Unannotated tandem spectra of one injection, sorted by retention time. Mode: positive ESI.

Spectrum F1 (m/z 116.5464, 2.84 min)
data <- data.frame(mz = c(87.0282, 96.0309, 100.0341, 105.0409, 114.0460, 115.0055),
  rel = c(36, 5, 18, 63, 100, 30))

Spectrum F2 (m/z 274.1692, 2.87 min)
data <- data.frame(mz = c(80.0560, 89.0600, 124.0794, 133.0863, 134.0892, 155.0988, 177.1114, 197.0072, 221.1403, 223.1488, 239.1493),
  rel = c(5, 71, 6, 100, 9, 5, 47, 6, 14, 6, 8))

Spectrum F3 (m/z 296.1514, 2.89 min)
data <- data.frame(mz = c(133.0868, 137.1088, 154.0738, 177.1049, 187.0295, 189.0427, 193.0678, 195.2516, 200.9987, 201.1283, 210.0681, 225.0715, 234.0746, 237.0611, 243.1359, 248.0834, 254.0742, 257.0793, 258.8890, 260.9712, 262.9158, 263.1113, 276.8889, 279.0823, 284.0017, 294.1440, 296.1523),
  rel = c(4, 3, 4, 4, 5, 4, 5, 3, 4, 4, 4, 4, 3, 4, 6, 3, 3, 3, 3, 3, 4, 7, 4, 4, 4, 21, 100))

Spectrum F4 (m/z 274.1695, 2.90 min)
data <- data.frame(mz = c(89.0641, 133.0856, 177.1121, 183.0301, 192.0304, 197.0057, 197.0812, 198.0054, 203.9146, 209.1760, 212.1702, 216.9468, 217.0092, 217.0681, 233.0251, 233.1043, 233.9845, 234.9495, 237.0328, 239.1635, 247.0908, 251.9959, 255.0482, 256.0532, 257.0461, 257.0632, 258.0260, 258.0686, 259.9191, 261.0937, 268.9460, 274.1698),
  rel = c(16, 31, 48, 25, 15, 17, 31, 30, 29, 29, 19, 22, 22, 20, 18, 13, 24, 100, 22, 31, 21, 10, 25, 30, 22, 26, 26, 20, 13, 24, 16, 63))

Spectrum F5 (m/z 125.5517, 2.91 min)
data <- data.frame(mz = c(84.9617, 88.9526, 89.9375, 89.9639, 97.0061, 105.0398, 105.1102, 107.9763, 114.0431, 115.0076, 117.0528),
  rel = c(21, 22, 10, 33, 25, 100, 4, 19, 29, 34, 21))

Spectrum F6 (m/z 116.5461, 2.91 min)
data <- data.frame(mz = c(99.0079, 99.0827, 100.0252, 105.0396, 108.9198, 114.0460, 115.0112),
  rel = c(23, 26, 24, 100, 4, 93, 23))

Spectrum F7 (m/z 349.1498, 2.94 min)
data <- data.frame(mz = c(189.0454, 207.0517, 233.0682, 251.0787, 259.0830, 277.0972, 326.1470, 327.1490),
  rel = c(8, 12, 17, 12, 4, 17, 100, 13))

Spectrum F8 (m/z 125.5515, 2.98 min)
data <- data.frame(mz = c(78.9971, 84.9588, 87.0246, 88.9527, 89.9618, 105.0387, 113.0399, 114.0433, 115.0067),
  rel = c(21, 26, 16, 19, 25, 41, 23, 100, 25))

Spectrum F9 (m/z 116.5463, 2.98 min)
data <- data.frame(mz = c(77.0548, 96.0342, 97.9931, 99.0455, 105.0399, 114.0458, 115.0045),
  rel = c(27, 55, 21, 27, 55, 100, 23))

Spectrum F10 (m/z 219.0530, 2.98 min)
data <- data.frame(mz = c(115.0063, 131.0013, 149.0147, 160.9910, 165.0095, 169.0397, 171.0313, 181.0786, 189.0428, 190.9715, 191.0563, 192.0564, 193.0615, 195.0763, 203.0747, 207.0609, 209.0693, 210.0681, 217.1000, 219.0510),
  rel = c(14, 8, 8, 14, 12, 21, 15, 11, 10, 9, 31, 10, 7, 9, 8, 12, 98, 7, 9, 100))

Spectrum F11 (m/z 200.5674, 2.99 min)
data <- data.frame(mz = c(128.9835, 151.1505, 154.1082, 155.0639, 175.9720, 176.9874, 184.1299, 189.1375),
  rel = c(51, 70, 8, 100, 76, 46, 28, 77))

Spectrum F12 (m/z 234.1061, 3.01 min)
data <- data.frame(mz = c(95.0895, 124.9873, 155.9189, 182.9433, 183.0571, 188.0094, 193.0942, 198.9306, 202.1014, 206.1020, 207.0350, 207.0502, 208.9287, 214.0491, 214.0779, 216.9405, 218.8988, 221.0975, 225.0562, 225.1000, 226.0851, 232.0773, 234.1060),
  rel = c(14, 12, 16, 14, 18, 2, 19, 55, 22, 7, 18, 14, 10, 21, 6, 32, 12, 20, 9, 32, 18, 18, 100))

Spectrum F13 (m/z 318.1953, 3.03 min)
data <- data.frame(mz = c(80.0542, 89.0597, 124.0808, 131.0707, 133.0857, 134.0869, 135.0856, 143.1067, 144.0655, 151.1000, 155.1006, 161.0512, 177.1142, 177.1448, 178.1136, 179.0507, 195.1200, 199.1307, 200.0284, 221.1358, 221.9988, 236.0608, 240.9000, 259.0354, 261.0448, 265.1758, 267.9659, 280.8902, 283.1771, 294.0637, 297.0991, 298.0468, 302.1045, 308.0896, 309.1862, 318.1967),
  rel = c(7, 83, 8, 5, 100, 7, 5, 6, 10, 7, 10, 6, 47, 5, 6, 8, 6, 7, 5, 17, 8, 8, 6, 6, 6, 6, 5, 6, 14, 5, 5, 5, 5, 6, 6, 8))

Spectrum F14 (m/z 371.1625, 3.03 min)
data <- data.frame(mz = c(189.0408, 203.0597, 207.0540, 233.0696, 251.0786, 259.0817, 277.0938, 337.1698, 348.1604, 348.6627, 349.1651, 371.1571),
  rel = c(7, 4, 6, 12, 10, 5, 18, 5, 100, 21, 6, 11))

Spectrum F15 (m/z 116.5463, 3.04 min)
data <- data.frame(mz = c(96.0343, 105.0383, 106.9954, 115.0048),
  rel = c(32, 100, 12, 17))

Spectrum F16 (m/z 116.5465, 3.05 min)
data <- data.frame(mz = c(96.0360, 100.0392, 105.0340, 113.0349, 114.0243, 114.0427),
  rel = c(43, 19, 45, 39, 34, 100))

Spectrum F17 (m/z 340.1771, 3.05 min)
data <- data.frame(mz = c(80.0539, 87.0445, 89.0596, 121.0471, 133.0860, 134.0859, 142.0951, 151.0261, 155.1008, 156.1053, 164.0994, 177.1131, 195.1200, 221.1385, 251.9924, 255.0138, 277.0311, 283.1866, 286.0884, 290.8953, 319.0911, 340.1752),
  rel = c(6, 4, 73, 4, 100, 5, 5, 5, 5, 5, 8, 26, 10, 12, 4, 5, 4, 4, 4, 5, 8, 17))

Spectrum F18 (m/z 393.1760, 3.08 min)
data <- data.frame(mz = c(189.0440, 207.0532, 233.0694, 251.0795, 277.0952, 321.1239, 348.1561, 359.1822, 360.1860, 370.1734, 370.6735, 371.1697),
  rel = c(4, 8, 11, 12, 9, 4, 4, 11, 4, 100, 40, 4))

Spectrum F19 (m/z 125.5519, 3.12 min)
data <- data.frame(mz = c(84.9604, 88.9213, 88.9539, 89.9611, 102.9684, 105.0381, 106.9621, 107.0005, 107.1019, 107.9695, 114.0462),
  rel = c(63, 68, 80, 49, 53, 74, 100, 73, 53, 43, 70))

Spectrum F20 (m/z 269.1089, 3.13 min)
data <- data.frame(mz = c(95.0852, 158.1201, 176.0666, 182.0583, 185.0730, 193.0313, 194.0105, 200.1002, 205.0913, 211.0356, 214.0727, 214.1032, 220.0882, 228.0967, 229.1605, 232.9238, 234.9499, 237.0994, 240.0909, 246.1068, 250.1174, 252.9576, 254.0982, 255.1134, 256.1160, 260.1026, 261.1268, 264.1157, 269.1098),
  rel = c(10, 4, 3, 2, 6, 2, 3, 3, 2, 2, 5, 3, 2, 7, 2, 2, 6, 13, 3, 23, 2, 2, 3, 35, 3, 18, 2, 2, 100))

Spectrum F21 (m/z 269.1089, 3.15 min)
data <- data.frame(mz = c(95.0900, 135.1043, 139.0485, 157.0806, 179.0263, 187.8992, 194.9475, 199.0424, 199.0695, 209.0705, 216.9337, 221.9310, 227.0325, 228.0106, 230.9318, 232.9302, 234.9557, 240.1427, 246.1169, 246.2373, 247.1165, 250.9393, 252.9676, 255.1078, 257.9601, 260.0777, 260.1050, 260.9153, 262.0946, 263.0041, 264.1170, 269.1095),
  rel = c(17, 10, 9, 13, 10, 7, 5, 7, 16, 5, 10, 16, 7, 7, 12, 10, 12, 5, 23, 7, 12, 23, 18, 18, 8, 9, 40, 5, 9, 8, 12, 100))

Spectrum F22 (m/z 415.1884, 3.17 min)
data <- data.frame(mz = c(95.0912, 133.0856, 181.0374, 207.0536, 208.0674, 222.8809, 225.1812, 233.0688, 240.1123, 251.0811, 252.0864, 257.1495, 269.1084, 272.8921, 277.0960, 283.1342, 292.1161, 327.1688, 332.8579, 333.8593, 341.8634, 351.3779, 359.8712, 365.8671, 368.8790, 370.3345, 370.6698, 378.8652, 379.1344, 381.1918, 381.7263, 392.1896, 392.6902, 393.1942, 395.2225, 407.2077),
  rel = c(9, 11, 15, 13, 9, 10, 8, 9, 9, 16, 10, 10, 11, 10, 28, 9, 9, 9, 10, 8, 11, 9, 8, 9, 9, 8, 9, 12, 9, 36, 10, 100, 24, 16, 8, 13))

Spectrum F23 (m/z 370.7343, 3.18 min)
data <- data.frame(mz = c(89.0631, 103.0753, 117.0910, 123.0388, 131.0724, 133.0861, 134.0891, 163.0772, 175.1016, 177.1136, 188.1448, 191.0444, 194.9475, 196.0838, 219.0499, 221.1413, 229.0765, 236.1246, 245.8671, 253.8741, 254.0626, 254.1424, 260.9125, 278.1136, 283.9789, 307.1511, 308.8924, 316.8741, 320.8513, 331.1733, 348.7192, 355.0471, 360.3745, 362.7119, 368.8865),
  rel = c(49, 13, 15, 20, 12, 100, 14, 14, 16, 26, 18, 11, 13, 18, 14, 16, 15, 11, 22, 20, 28, 16, 17, 14, 21, 15, 13, 13, 20, 13, 35, 14, 20, 20, 17))

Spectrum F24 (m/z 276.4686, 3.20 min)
data <- data.frame(mz = c(120.0892, 152.0610, 161.0589, 163.0309, 174.0722, 183.0794, 189.0430, 194.9031, 196.0869, 197.0880, 205.0940, 207.0547, 218.1013, 227.1014, 230.9307, 233.0684, 234.0787, 234.9500, 235.9511, 237.0638, 240.1116, 248.9408, 249.1174, 251.0821, 253.9577, 260.1060, 262.1290, 267.9508, 271.1254),
  rel = c(11, 15, 13, 22, 36, 23, 72, 16, 34, 25, 20, 58, 83, 13, 11, 100, 18, 50, 18, 35, 42, 14, 14, 57, 13, 13, 54, 20, 19))

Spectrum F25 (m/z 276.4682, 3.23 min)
data <- data.frame(mz = c(100.9880, 101.0045, 119.0880, 120.0749, 165.0131, 173.0762, 174.0759, 183.0827, 207.0549, 212.9208, 213.0490, 218.1029, 219.0699, 227.0962, 227.9035, 230.9309, 233.0731, 234.0715, 234.9515, 236.9498, 237.0250, 237.0609, 237.9280, 240.1209, 252.9605, 257.0469, 257.9757, 258.1788, 258.9679, 259.9812, 262.1178, 266.9523, 271.1216),
  rel = c(16, 17, 52, 21, 17, 16, 18, 18, 68, 37, 18, 24, 24, 18, 23, 35, 64, 22, 100, 16, 24, 44, 18, 40, 53, 20, 61, 21, 20, 23, 38, 46, 22))

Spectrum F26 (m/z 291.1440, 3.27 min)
data <- data.frame(mz = c(137.0608, 152.0602, 157.0843, 161.0571, 174.0729, 185.0242, 189.0436, 196.0828, 197.0880, 207.0506, 215.0651, 218.0996, 233.0705, 234.0162, 240.1119, 251.0780, 259.0863, 262.1253, 272.1452, 277.0944, 284.1371, 287.1652, 291.1425),
  rel = c(3, 3, 15, 2, 8, 2, 7, 6, 2, 13, 2, 14, 16, 3, 21, 13, 5, 11, 3, 10, 3, 2, 100))

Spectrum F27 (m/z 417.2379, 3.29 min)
data <- data.frame(mz = c(89.0595, 123.1246, 133.0867, 165.0667, 166.0856, 173.0761, 177.1112, 181.0522, 210.1122, 232.1293, 235.0881, 236.1330, 251.0788, 257.7624, 263.1819, 271.1274, 277.1073, 283.1705, 311.1395, 316.7998, 317.1374, 319.8015, 324.0905, 328.0798, 328.1096, 332.8520, 338.0637, 338.9027, 354.0887, 374.0751, 380.1030, 386.8905, 391.0907, 395.2411, 395.7335, 403.1822),
  rel = c(84, 41, 100, 28, 26, 30, 35, 27, 32, 29, 34, 25, 48, 32, 34, 38, 26, 42, 61, 26, 42, 27, 25, 32, 48, 28, 29, 24, 28, 56, 25, 26, 25, 25, 28, 24))

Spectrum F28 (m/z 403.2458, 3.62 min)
data <- data.frame(mz = c(87.0476, 89.0601, 90.0625, 102.0671, 111.0722, 124.0807, 131.0734, 133.0862, 146.0934, 152.0625, 164.1043, 175.0989, 177.1115, 178.1144, 221.1386, 222.1409, 265.1612, 283.1761, 327.2022),
  rel = c(4, 76, 5, 14, 5, 9, 9, 100, 7, 4, 5, 9, 60, 4, 10, 6, 5, 15, 4))

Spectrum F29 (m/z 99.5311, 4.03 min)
data <- data.frame(mz = c(79.0189, 79.5224, 81.5204, 88.0231, 88.5232, 90.5259, 91.5239, 99.5300),
  rel = c(30, 21, 26, 100, 23, 52, 10, 93))

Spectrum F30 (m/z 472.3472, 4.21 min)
data <- data.frame(mz = c(102.0711, 117.0922, 133.0853, 147.1001, 152.0698, 161.1242, 175.1346, 177.1124, 182.0585, 207.0536, 219.0482, 233.0695, 233.8978, 235.1572, 247.1318, 251.0817, 259.0868, 262.8673, 263.1876, 277.0936, 285.0227, 328.6681, 359.1887, 381.6990, 416.2184, 425.2245, 437.9515, 444.8276, 453.6740, 455.3206, 462.5615, 463.6552, 463.8009, 469.7562, 470.2378, 472.3464),
  rel = c(7, 16, 8, 6, 7, 6, 8, 7, 7, 6, 6, 17, 7, 7, 7, 12, 5, 6, 8, 6, 5, 6, 11, 5, 5, 9, 9, 6, 6, 6, 7, 7, 15, 6, 6, 100))

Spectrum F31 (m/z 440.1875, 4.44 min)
data <- data.frame(mz = c(95.0855, 103.0757, 121.0905, 133.0880, 147.1030, 152.9826, 177.0112, 189.1662, 190.9845, 214.9838, 232.9959, 235.0056, 251.0069, 257.0065, 269.0223, 275.0029, 294.8670, 311.0184, 327.2056, 329.0148, 337.2202, 338.2017, 349.0036, 349.0403, 350.4009, 367.0210, 391.0173, 409.0185, 431.1792, 431.2493, 431.3132, 431.6882, 432.1813, 435.3179, 438.2571, 440.1882),
  rel = c(4, 6, 4, 8, 5, 3, 4, 7, 5, 10, 13, 3, 4, 4, 4, 4, 3, 7, 3, 5, 4, 3, 4, 4, 3, 11, 7, 5, 24, 4, 5, 16, 3, 4, 3, 100))

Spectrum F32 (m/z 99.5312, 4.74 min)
data <- data.frame(mz = c(79.0205, 82.0559, 86.0288, 88.0245, 88.0611, 88.1046, 97.0283),
  rel = c(73, 16, 51, 100, 9, 31, 68))

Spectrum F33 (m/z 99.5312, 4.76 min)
data <- data.frame(mz = c(79.0170, 80.9943, 88.0236, 91.0256, 97.0282),
  rel = c(14, 19, 100, 15, 42))

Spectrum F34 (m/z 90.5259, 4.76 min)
data <- data.frame(mz = c(79.0182, 81.5238, 88.0230),
  rel = c(100, 39, 48))

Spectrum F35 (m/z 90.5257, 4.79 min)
data <- data.frame(mz = c(79.0200, 80.5148, 88.0237, 88.1844),
  rel = c(26, 23, 100, 6))

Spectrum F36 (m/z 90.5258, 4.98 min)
data <- data.frame(mz = c(79.0188, 83.2852, 88.0237),
  rel = c(56, 8, 100))

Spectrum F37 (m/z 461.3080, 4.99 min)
data <- data.frame(mz = c(103.0781, 133.0850, 147.1031, 167.0990, 173.0931, 177.1792, 182.1106, 184.1253, 188.0933, 207.0452, 209.1271, 221.0728, 224.1645, 235.1537, 303.1915, 310.8366, 353.2170, 384.7343, 390.2194, 403.2871, 428.4351, 428.8482, 437.9277, 444.2278, 444.8648, 458.8442, 461.3077),
  rel = c(13, 13, 17, 5, 4, 4, 4, 5, 5, 5, 5, 5, 5, 4, 5, 4, 4, 6, 5, 4, 5, 7, 7, 4, 4, 4, 100))

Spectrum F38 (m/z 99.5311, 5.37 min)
data <- data.frame(mz = c(99.0002, 99.0202, 99.5285),
  rel = c(100, 50, 40))

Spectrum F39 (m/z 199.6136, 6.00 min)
data <- data.frame(mz = c(83.0485, 95.0854, 97.0723, 99.0828, 100.9938, 106.0705, 112.9919, 131.0030, 133.0343, 133.0984, 134.9955, 135.1106, 139.0033, 141.1262, 149.0100, 149.1310, 150.0115, 164.9263, 167.0249, 167.9914, 169.0407, 170.1016, 176.9687, 177.9113, 185.0294, 188.1076, 189.0107, 191.1803),
  rel = c(13, 28, 14, 12, 37, 12, 16, 66, 18, 7, 18, 5, 15, 22, 46, 23, 16, 19, 48, 5, 19, 16, 19, 27, 16, 100, 13, 39))

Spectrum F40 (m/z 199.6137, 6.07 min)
data <- data.frame(mz = c(113.0847, 116.9635, 121.1006, 135.1180, 142.9345, 149.0014, 149.0159, 151.0169, 167.0202, 175.9692, 179.1011, 180.9802, 188.1026, 191.0311, 191.1814, 197.1153),
  rel = c(15, 6, 6, 7, 11, 12, 10, 9, 39, 9, 100, 9, 28, 5, 7, 20))

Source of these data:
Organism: Homo sapiens
Instrument: maXis
Study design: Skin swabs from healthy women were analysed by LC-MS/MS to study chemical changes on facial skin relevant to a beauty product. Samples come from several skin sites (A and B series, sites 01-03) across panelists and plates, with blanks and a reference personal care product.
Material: facial skin swab
Method: C18 reverse phase, ESI positive, maXis
Extract: ethanol-water 1:1
Clinical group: healthy
Study: Shiseido skin samples
Tags: skin, beauty products
